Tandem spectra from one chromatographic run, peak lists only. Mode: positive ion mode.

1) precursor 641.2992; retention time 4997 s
624.7285:7 624.0932:100 622.0682:3 612.3709:2 611.3323:1 606.4269:2 605.5811:2 599.7365:1 591.4920:2 583.2086:6 581.2079:2 580.2573:3 579.2828:1 558.9977:1 553.6483:2 524.6586:7 509.4780:1 507.5135:2 494.4566:1 475.7217:2 459.4278:2 445.9472:1 431.5263:3 398.6719:2 373.3858:1 340.1301:23 312.1997:1 284.1997:2 283.2043:2 267.2425:40 262.2467:2 165.1552:3

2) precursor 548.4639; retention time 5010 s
541.1320:7 532.6656:26 531.5421:69 530.4152:100 520.5024:14 518.8516:7 515.0689:12 503.4826:16 491.3869:29 490.2740:70 464.0256:16 461.2877:23 453.3798:7 443.4294:7 437.0989:12 431.1828:11 419.2678:8 418.2268:18 413.0659:7 411.1865:8 409.8732:9 409.1864:8 398.2963:10 387.2086:9 385.7993:14 361.8375:11 349.3135:9 319.7029:10 305.2328:10 295.2807:15 277.1761:10 269.1226:12 265.1323:8 250.8412:7 232.2904:7 229.1819:10

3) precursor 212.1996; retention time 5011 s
195.1703:77 188.9153:6 176.0254:2 171.0803:4 168.9926:2 168.1642:5 166.1239:44 155.1358:26 153.1584:7 152.1810:58 141.1476:73 138.1254:23 127.1598:18 126.1570:30 114.1116:5 111.1396:1 96.0615:8 83.0835:3 72.0958:100 57.9418:16

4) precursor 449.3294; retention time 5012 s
433.1770:3 432.3179:11 431.4363:21 422.3559:5 413.0957:4 407.4401:1 392.1722:5 391.1731:3 389.0911:3 376.3131:1 373.1418:2 369.2739:2 361.3015:2 350.0992:2 342.9835:2 342.1707:2 337.1265:3 323.3614:4 309.2068:45 308.3052:25 307.2096:5 291.1443:82 290.1491:100 289.2261:41 261.1616:1 259.2704:2 235.1877:1 221.2477:2 217.2606:1 216.2649:1 151.0491:3 150.0834:3 149.0116:8 142.1425:61 141.1507:92 99.1319:30

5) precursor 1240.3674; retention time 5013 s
1223.6105:76 1222.1974:100 1177.2246:42 1165.9354:66 1122.3424:17 1103.5270:16 987.9744:7 955.7620:18 919.5464:28 696.1513:15 676.5710:36 503.5906:18 281.2015:20

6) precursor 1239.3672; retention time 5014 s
1223.0706:53 1222.1959:61 1221.2430:67 1202.3677:100 1138.1187:19 1125.4618:33 995.8848:43 975.5218:57 835.8067:19 802.9960:49 730.9572:58 657.5508:20 601.2809:62 504.5511:23 446.4784:24 393.1982:20

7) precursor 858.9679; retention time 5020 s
859.4592:1 859.3812:1 859.3058:1 859.2324:1 858.9684:100 858.6963:1 858.6210:1 858.5453:1 858.4696:1 858.3934:1

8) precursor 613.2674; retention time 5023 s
597.6074:2 596.1942:100 595.5441:38 594.4092:3 581.3450:2 578.5464:5 567.3011:2 560.4258:3 557.3959:3 555.9158:3 555.2120:8 553.4691:6 541.6309:3 539.7643:4 532.7819:3 509.4406:3 474.3227:5 458.2337:4 452.5258:2 439.2794:3 395.4284:3 364.0667:3 358.0752:6 357.1281:8 355.0305:3 340.0267:25 311.3357:3 290.1048:3 281.2452:2 265.7299:2 264.2829:6 256.2515:3 251.1882:3 250.2473:3 221.0207:2 209.0144:4

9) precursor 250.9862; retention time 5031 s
250.9867:83 241.9865:100 223.9760:27 205.1198:2 176.0519:3 167.9929:2 123.0799:2 109.9798:1

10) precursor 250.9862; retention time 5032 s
233.2608:100 221.0802:3 215.2688:14 209.1386:28 197.2061:5 193.1442:12 191.0702:15 180.2323:21 175.9377:6 175.0795:22 167.2126:7 165.1978:5 151.0932:4 149.0480:15 145.1222:2 139.1444:3 133.1566:9 123.1317:32 108.0185:3 59.0217:2

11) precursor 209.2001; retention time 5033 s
206.1618:2 191.0544:79 189.7726:1 182.1582:10 181.1771:2 168.1938:1 167.0490:61 153.1988:2 149.0127:100

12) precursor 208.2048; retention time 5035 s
208.2050:100 208.1686:25 208.1361:1 208.0985:1 208.0394:1 207.1946:1

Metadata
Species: Homo sapiens
MS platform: LTQ Orbitrap Velos
Time: 48 h
Treatment: icMERS-CoV infection
Extract: MPLEx chloroform phase (lipids)
Material: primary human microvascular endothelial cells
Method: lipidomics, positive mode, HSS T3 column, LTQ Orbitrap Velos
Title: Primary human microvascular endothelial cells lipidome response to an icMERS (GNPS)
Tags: omics, lipidomics, MERS-CoV
